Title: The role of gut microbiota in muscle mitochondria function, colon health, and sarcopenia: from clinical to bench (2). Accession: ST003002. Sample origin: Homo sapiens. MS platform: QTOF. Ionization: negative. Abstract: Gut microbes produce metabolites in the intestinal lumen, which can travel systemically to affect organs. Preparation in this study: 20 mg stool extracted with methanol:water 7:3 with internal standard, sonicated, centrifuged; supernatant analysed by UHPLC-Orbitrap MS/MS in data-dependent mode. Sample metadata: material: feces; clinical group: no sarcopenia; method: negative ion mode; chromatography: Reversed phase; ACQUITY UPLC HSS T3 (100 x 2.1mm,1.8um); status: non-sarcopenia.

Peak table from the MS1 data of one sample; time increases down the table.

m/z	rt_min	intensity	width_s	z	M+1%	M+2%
192.958	1.03	4.1e2	6	-	-	-
167.908	1.04	3.4e2	10	-	-	-
220.856	1.06	3.5e2	4	-	-	-
305.797	1.06	3.2e2	7	-	-	-
119.037	1.08	2.8e2	3	-	-	-
198.809	1.10	3.9e2	11	-	-	-
222.829	1.11	1.0e3	2	-	-	-
232.876	1.11	6.6e2	15	-	-	-
180.831	1.11	3.6e2	2	-	-	-
330.842	1.11	4.7e2	2	-	-	-
284.862	1.12	9.2e2	2	-	-	-
282.866	1.12	8.8e2	2	-	-	-
172.061	1.12	8.8e2	2	-	-	-
82.954	1.12	8.4e2	4	-	-	-
128.072	1.12	8.2e2	2	-	-	-
300.015	1.12	6.5e2	2	-	-	-
217.119	1.12	6.5e2	3	-	-	-
160.062	1.12	5.8e2	2	-	-	-
134.047	1.12	5.4e2	2	-	-	-
101.025	1.12	4.5e2	5	-	-	-
173.093	1.12	4.2e2	2	-	-	-
80.966	1.12	3.5e2	4	-	-	-
308.005	1.12	3.1e2	2	-	-	-
133.051	1.13	1.0e3	3	-	-	-
390.071	1.13	5.7e2	2	-	-	-
277.093	1.13	5.1e2	2	-	-	-
87.010	1.13	4.6e2	5	-	-	-
142.051	1.13	3.5e2	3	-	-	-
270.974	1.13	3.3e2	2	-	-	-
257.819	1.14	9.8e2	7	-	-	-
292.103	1.14	9.3e2	3	-	-	-
279.993	1.14	6.5e2	2	-	-	-
259.816	1.14	4.2e2	4	-	-	-
281.036	1.15	8.1e2	3	-	-	-
405.900	1.15	6.5e2	2	-	-	-
403.904	1.15	6.2e2	2	-	-	-
369.923	1.15	5.6e2	2	-	-	-
200.056	1.15	4.6e2	4	-	-	-
165.912	1.16	5.8e2	5	-	-	-
203.886	1.16	3.5e2	3	-	-	-
291.988	1.16	4.1e2	3	-	-	-
145.862	1.16	3.1e2	3	-	-	-
287.996	1.17	9.3e2	3	-	-	-
186.856	1.17	7.2e2	52	-	-	-
245.114	1.17	7.0e2	5	-	-	-
174.077	1.17	6.9e2	3	-	-	-
225.932	1.17	3.9e2	3	-	-	-
173.082	1.17	3.3e2	3	-	-	-
201.889	1.18	5.8e2	4	-	-	-
123.902	1.18	4.4e2	4	-	-	-
184.885	1.18	2.9e2	4	-	-	-
400.915	1.19	2.8e2	4	-	-	-
131.035	1.20	9.9e2	3	-	-	-
250.036	1.20	9.1e2	3	-	-	-
113.025	1.21	4.3e2	3	-	-	-
254.950	1.21	3.4e2	8	-	-	-
393.893	1.21	3.3e2	22	-	-	-
294.974	1.21	3.2e2	3	-	-	-
247.840	1.22	8.8e2	18	-	-	-
278.941	1.22	4.5e2	3	-	-	-
206.022	1.23	6.5e2	5	-	-	-
221.987	1.23	4.2e2	3	-	-	-
87.926	1.23	3.5e2	10	-	-	-
271.923	1.24	9.3e2	5	-	-	-
265.078	1.24	7.1e2	3	-	-	-
296.007	1.24	5.8e2	2	-	-	-
159.860	1.24	2.7e2	5	-	-	-
238.072	1.25	8.1e2	4	-	-	-
236.969	1.25	7.1e2	5	-	-	-
249.904	1.25	5.4e2	4	-	-	-
120.038	1.25	5.0e2	4	-	-	-
210.940	1.25	4.9e2	5	-	-	-
194.083	1.25	4.6e2	3	-	-	-
243.913	1.25	3.7e2	3	-	-	-
129.867	1.25	3.6e2	6	-	-	-
262.973	1.25	3.5e2	2	-	-	-
116.018	1.25	3.1e2	4	-	-	-
514.892	1.25	2.6e2	6	-	-	-
256.959	1.26	8.3e2	5	-	-	-
151.887	1.26	5.6e2	54	-	-	-
261.053	1.26	4.9e2	2	-	-	-
354.926	1.26	4.8e2	3	-	-	-
267.899	1.26	4.5e2	4	-	-	-
272.928	1.26	4.3e2	4	-	-	-
291.984	1.26	4.3e2	3	-	-	-
279.891	1.26	4.3e2	4	-	-	-
252.933	1.26	4.0e2	2	-	-	-
251.987	1.26	3.0e2	3	-	-	-
379.010	1.26	2.8e2	2	-	-	-
983.990	1.26	2.5e2	5	-	-	-
281.857	1.26	9.2e2	3	-	-	-
161.045	1.29	7.4e2	4	-	-	-
150.042	1.29	4.1e2	3	-	-	-
275.824	1.29	2.6e2	5	-	-	-
135.031	1.31	3.9e2	2	-	-	-
130.943	1.31	3.7e2	6	-	-	-
139.889	1.31	3.5e2	2	-	-	-
282.084	1.31	4.6e2	3	-	-	-
183.878	1.31	4.6e2	12	-	-	-
59.015	1.32	5.2e2	14	-	-	-
147.067	1.33	8.2e2	7	-	-	-
110.985	1.33	3.1e2	7	-	-	-
245.868	1.35	5.6e2	23	-	-	-
178.951	1.35	4.7e2	20	-	-	-
393.893	1.36	3.5e2	9	-	-	-
238.890	1.36	3.5e2	5	-	-	-
188.853	1.36	3.2e2	3	-	-	-
154.919	1.38	2.9e2	4	-	-	-
254.856	1.39	5.2e2	27	-	-	-
167.882	1.40	5.8e2	36	-	-	-
187.862	1.40	3.7e2	7	-	-	-
181.938	1.40	3.4e2	16	-	-	-
166.833	1.40	3.3e2	6	-	-	-
384.934	1.41	4.1e2	62	-	-	-
251.078	1.42	4.0e2	3	-	-	-
259.816	1.43	3.0e2	14	-	-	-
292.896	1.43	2.9e2	3	-	-	-
215.140	1.44	5.4e2	8	-	-	-
144.066	1.44	3.6e2	3	-	-	-
125.035	1.44	3.6e2	2	-	-	-
514.892	1.44	2.8e2	9	-	-	-
115.041	1.45	4.3e2	11	-	-	-
166.911	1.45	2.9e2	11	-	-	-
139.872	1.45	2.7e2	3	-	-	-
202.072	1.46	6.9e2	8	-	-	-
223.822	1.47	3.0e2	5	-	-	-
181.839	1.48	5.4e2	98	-	-	-
130.943	1.50	3.7e2	7	-	-	-
232.975	1.52	2.9e2	3	-	-	-
119.947	1.53	3.7e2	25	-	-	-
277.905	1.54	4.9e2	5	-	-	-
182.897	1.54	3.5e2	4	-	-	-
271.939	1.54	3.3e2	3	-	-	-
239.931	1.55	9.5e2	6	-	-	-
202.861	1.55	8.2e2	4	-	-	-
255.858	1.55	6.9e2	8	-	-	-
241.928	1.55	4.9e2	3	-	-	-
331.960	1.55	3.8e2	2	-	-	-
211.072	1.55	3.5e2	5	-	-	-
219.880	1.55	3.8e2	4	-	-	-
275.907	1.56	7.4e2	5	-	-	-
208.062	1.56	4.3e2	4	-	-	-
182.046	1.58	5.2e2	6	-	-	-
283.068	1.58	5.0e2	7	-	-	-
188.093	1.58	4.3e2	8	-	-	-
129.056	1.58	4.3e2	21	-	-	-
181.036	1.59	5.5e2	5	-	-	-
81.954	1.60	2.7e2	8	-	-	-
217.119	1.60	3.8e2	6	-	-	-
149.917	1.60	3.1e2	11	-	-	-
1036.992	1.62	3.0e2	6	-	-	-
96.921	1.62	2.7e2	3	-	-	-
146.939	1.63	3.4e2	5	-	-	-
255.232	1.63	2.8e2	13	-	-	-
121.923	1.64	3.1e2	7	-	-	-
165.912	1.65	8.5e2	72	-	-	-
139.873	1.65	3.0e2	6	-	-	-
167.908	1.66	4.1e2	57	-	-	-
157.863	1.66	2.9e2	8	-	-	-
243.898	1.67	6.7e2	26	-	-	-
178.951	1.67	3.7e2	5	-	-	-
173.082	1.68	3.9e2	3	-	-	-
210.900	1.69	7.2e2	30	-	-	-
244.130	1.69	3.6e2	4	-	-	-
387.139	1.69	3.2e2	5	-	-	-
393.892	1.69	3.0e2	8	-	-	-
201.124	1.70	6.6e2	7	-	-	-
275.824	1.70	2.6e2	4	-	-	-
955.968	1.71	2.8e2	7	-	-	-
250.983	1.72	3.2e2	3	-	-	-
411.129	1.73	6.1e2	5	-	-	-
113.025	1.73	3.3e2	3	-	-	-
187.109	1.74	8.0e2	4	-	-	-
232.975	1.74	3.8e2	18	-	-	-
281.891	1.74	3.4e2	2	-	-	-
183.878	1.74	3.2e2	6	-	-	-
279.894	1.75	9.9e2	4	-	-	-
237.005	1.75	5.2e2	3	-	-	-
265.963	1.75	4.2e2	4	-	-	-
259.962	1.75	3.3e2	2	-	-	-
166.911	1.75	3.0e2	4	-	-	-
130.943	1.75	6.2e2	57	-	-	-
267.937	1.75	5.4e2	6	-	-	-
231.135	1.75	5.1e2	5	-	-	-
290.009	1.75	4.6e2	3	-	-	-
199.059	1.75	3.8e2	3	-	-	-
189.858	1.75	3.2e2	15	-	-	-
224.826	1.76	6.8e2	139	-	-	-
119.037	1.76	3.3e2	6	-	-	-
115.041	1.79	4.6e2	16	-	-	-
201.835	1.79	3.6e2	13	-	-	-
254.976	1.80	6.6e2	4	-	-	-
246.075	1.80	5.4e2	4	-	-	-
480.029	1.80	4.9e2	2	-	-	-
123.902	1.80	4.3e2	7	-	-	-
124.891	1.80	3.5e2	15	-	-	-
249.049	1.81	8.6e2	4	-	-	-
103.055	1.81	5.8e2	3	-	-	-
149.917	1.81	3.9e2	8	-	-	-
360.006	1.81	3.8e2	2	-	-	-
146.939	1.81	3.6e2	3	-	-	-
328.010	1.81	2.9e2	2	-	-	-
324.913	1.81	2.8e2	2	-	-	-
166.865	1.81	2.8e2	4	-	-	-
303.912	1.82	7.4e2	4	-	-	-
305.909	1.82	5.6e2	4	-	-	-
285.947	1.82	4.4e2	3	-	-	-
300.990	1.82	3.5e2	3	-	-	-
315.956	1.83	2.7e2	3	-	-	-
222.037	1.84	4.9e2	2	-	-	-
121.923	1.85	3.5e2	40	-	-	-
203.886	1.85	6.3e2	88	-	-	-
175.061	1.86	4.6e2	5	-	-	-
156.996	1.86	4.5e2	6	-	-	-
367.945	1.86	4.1e2	2	-	-	-
363.944	1.86	3.3e2	5	-	-	-
173.082	1.87	7.8e2	3	-	-	-
277.060	1.87	7.2e2	3	-	-	-
365.947	1.87	6.2e2	3	-	-	-
401.923	1.87	3.5e2	2	-	-	-
245.866	1.87	3.1e2	8	-	-	-
243.917	1.88	5.7e2	3	-	-	-
227.930	1.88	3.3e2	21	-	-	-
241.920	1.89	9.5e2	4	-	-	-
231.135	1.89	4.3e2	3	-	-	-
119.037	1.89	3.2e2	4	-	-	-
259.129	1.90	9.4e2	4	-	-	-
291.988	1.91	5.6e2	50	-	-	-
198.907	1.91	4.6e2	60	-	-	-
514.892	1.91	2.9e2	5	-	-	-
146.939	1.91	2.7e2	5	-	-	-
161.082	1.92	6.3e2	2	-	-	-
267.941	1.93	3.6e2	13	-	-	-
396.126	1.95	7.6e2	2	-	-	-
358.976	1.95	2.9e2	2	-	-	-
393.892	1.96	3.8e2	23	-	-	-
1036.992	1.98	3.4e2	17	-	-	-
115.041	1.99	4.0e2	12	-	-	-
214.880	1.99	3.9e2	18	-	-	-
181.938	1.99	3.3e2	5	-	-	-
157.863	1.99	2.8e2	5	-	-	-
166.910	1.99	2.7e2	4	-	-	-
245.114	1.99	5.4e2	4	-	-	-
229.155	2.02	6.2e2	3	-	-	-
227.931	2.02	3.2e2	6	-	-	-
158.082	2.03	4.0e2	3	-	-	-
144.045	2.03	3.7e2	5	-	-	-
255.899	2.03	3.4e2	2	-	-	-
146.939	2.03	3.2e2	3	-	-	-
113.025	2.04	3.9e2	3	-	-	-
250.981	2.04	3.5e2	5	-	-	-
293.874	2.04	3.2e2	2	-	-	-
146.083	2.05	4.5e2	2	-	-	-
166.834	2.06	2.4e2	5	-	-	-
245.895	2.07	5.3e2	83	-	-	-
232.975	2.09	4.2e2	58	-	-	-
245.111	2.13	5.7e2	3	-	-	-
267.939	2.13	3.6e2	4	-	-	-
146.938	2.14	3.8e2	10	-	-	-
113.989	2.15	2.8e2	2	-	-	-
117.056	2.16	9.9e2	3	-	-	-
254.949	2.16	4.5e2	63	-	-	-
247.839	2.16	2.7e2	4	-	-	-
168.887	2.17	9.5e2	68	-	-	-
170.884	2.17	7.8e2	89	-	-	-
227.931	2.18	2.7e2	6	-	-	-
189.858	2.19	4.1e2	65	-	-	-
236.056	2.19	3.8e2	5	-	-	-
245.866	2.19	3.7e2	13	-	-	-
216.088	2.19	3.2e2	2	-	-	-
217.858	2.19	2.7e2	3	-	-	-
145.862	2.20	5.2e2	89	-	-	-
194.045	2.20	5.2e2	3	-	-	-
215.038	2.20	4.2e2	2	-	-	-
184.885	2.24	6.7e2	105	-	-	-
217.862	2.24	3.1e2	9	-	-	-
139.873	2.24	2.9e2	6	-	-	-
186.023	2.24	4.6e2	3	-	-	-
142.033	2.24	4.5e2	3	-	-	-
119.037	2.24	2.8e2	3	-	-	-
124.891	2.26	3.7e2	11	-	-	-
178.051	2.27	8.2e2	3	-	-	-
162.056	2.27	5.7e2	2	-	-	-
185.082	2.27	3.2e2	3	-	-	-
161.082	2.28	6.1e2	3	-	-	-
159.032	2.28	4.3e2	2	-	-	-
214.880	2.28	2.8e2	12	-	-	-
227.140	2.29	6.1e2	12	-	-	-
267.942	2.29	3.8e2	6	-	-	-
175.061	2.29	5.2e2	18	-	-	-
241.108	2.30	9.1e2	3	-	-	-
194.956	2.30	3.2e2	10	-	-	-
245.867	2.30	3.0e2	3	-	-	-
254.067	2.31	5.7e2	2	-	-	-
955.968	2.31	3.7e2	7	-	-	-
181.938	2.33	3.0e2	3	-	-	-
149.918	2.33	2.8e2	5	-	-	-
173.081	2.34	3.2e2	6	-	-	-
216.908	2.34	3.4e2	11	-	-	-
268.953	2.34	2.6e2	4	-	-	-
119.037	2.35	3.0e2	3	-	-	-
207.107	2.36	5.2e2	3	-	-	-
121.082	2.36	3.1e2	2	-	-	-
983.990	2.37	3.1e2	16	-	-	-
113.989	2.37	2.8e2	2	-	-	-
116.051	2.38	5.4e2	2	-	-	-
203.833	2.38	2.9e2	9	-	-	-
178.951	2.38	2.3e2	3	-	-	-
137.025	2.39	5.7e2	21	-	-	-
166.865	2.39	3.5e2	9	-	-	-
187.098	2.39	3.1e2	5	-	-	-
229.155	2.40	6.5e2	3	-	-	-
245.102	2.40	5.6e2	2	-	-	-
83.051	2.41	4.8e2	2	-	-	-
255.936	2.42	5.4e2	8	-	-	-
101.061	2.42	5.2e2	3	-	-	-
257.931	2.42	4.1e2	6	-	-	-
279.098	2.42	3.6e2	2	-	-	-
1036.993	2.42	2.9e2	6	-	-	-
194.046	2.44	9.1e2	3	-	-	-
185.082	2.44	5.7e2	6	-	-	-
189.077	2.44	3.7e2	2	-	-	-
195.769	2.44	3.7e2	9	-	-	-
115.041	2.45	4.2e2	18	-	-	-
217.862	2.45	3.4e2	3	-	-	-
97.960	2.45	3.1e2	7	-	-	-
124.891	2.45	2.8e2	8	-	-	-
149.918	2.46	3.4e2	9	-	-	-
450.144	2.47	4.5e2	3	-	-	-
955.968	2.47	3.4e2	25	-	-	-
167.882	2.47	3.0e2	11	-	-	-
343.115	2.48	5.6e2	3	-	-	-
167.908	2.48	3.6e2	19	-	-	-
199.764	2.48	2.7e2	3	-	-	-
173.081	2.48	2.4e2	6	-	-	-
99.045	2.49	5.1e2	3	-	-	-
983.990	2.49	2.9e2	7	-	-	-
178.951	2.49	2.7e2	4	-	-	-
181.050	2.49	4.6e2	4	-	-	-
237.077	2.49	3.4e2	3	-	-	-
144.045	2.54	8.0e2	5	-	-	-
188.036	2.54	6.4e2	4	-	-	-
327.859	2.55	9.8e2	3	-	-	-
291.899	2.55	8.7e2	3	-	-	-
293.896	2.55	6.7e2	2	-	-	-
93.035	2.55	6.0e2	4	-	-	-
329.871	2.55	4.2e2	2	-	-	-
190.054	2.55	3.6e2	2	-	-	-
255.935	2.55	3.4e2	14	-	-	-
166.866	2.55	3.0e2	3	-	-	-
263.140	2.56	3.4e2	2	-	-	-
121.923	2.57	2.9e2	2	-	-	-
324.022	2.59	4.9e2	2	-	-	-
189.077	2.60	4.6e2	2	-	-	-
217.860	2.60	3.1e2	11	-	-	-
243.171	2.62	8.1e2	3	-	-	-
378.917	2.62	4.7e2	129	-	-	-
393.892	2.62	2.8e2	3	-	-	-
168.914	2.62	2.8e2	4	-	-	-
151.887	2.62	2.7e2	10	-	-	-
130.943	2.63	4.3e2	11	-	-	-
245.867	2.63	3.2e2	10	-	-	-
97.960	2.63	4.2e2	6	-	-	-
194.082	2.63	4.1e2	2	-	-	-
186.883	2.65	4.1e2	88	-	-	-
178.951	2.65	3.3e2	3	-	-	-
257.930	2.65	2.7e2	8	-	-	-
227.903	2.66	2.9e2	6	-	-	-
180.831	2.66	2.8e2	5	-	-	-
214.880	2.67	3.7e2	16	-	-	-
257.139	2.68	7.3e2	2	-	-	-
185.875	2.68	4.6e2	31	-	-	-
181.050	2.68	4.4e2	2	-	-	-
211.064	2.68	3.8e2	4	-	-	-
124.891	2.68	3.5e2	4	-	-	-
208.931	2.71	3.2e2	5	-	-	-
157.863	2.71	2.9e2	9	-	-	-
166.834	2.71	2.6e2	3	-	-	-
169.077	2.72	5.1e2	4	-	-	-
194.956	2.72	3.9e2	8	-	-	-
254.949	2.73	3.7e2	25	-	-	-
267.937	2.73	3.0e2	8	-	-	-
203.833	2.73	3.0e2	4	-	-	-
220.850	2.74	3.0e2	4	-	-	-
146.939	2.75	2.8e2	10	-	-	-
180.831	2.77	3.1e2	3	-	-	-
300.999	2.78	8.9e2	3	-	-	-
203.032	2.78	7.6e2	3	-	-	-
361.093	2.78	7.5e2	3	-	-	-
243.171	2.78	7.2e2	9	-	-	-
281.993	2.78	6.2e2	3	-	-	-
263.053	2.78	6.0e2	3	-	-	-
367.932	2.78	4.8e2	2	-	-	-
269.938	2.78	4.3e2	2	-	-	-
368.910	2.78	4.2e2	2	-	-	-
317.968	2.78	3.5e2	2	-	-	-
239.009	2.79	8.4e2	2	-	-	-
266.028	2.79	7.7e2	3	-	-	-
385.090	2.79	7.2e2	2	-	-	-
365.936	2.79	7.0e2	3	-	-	-
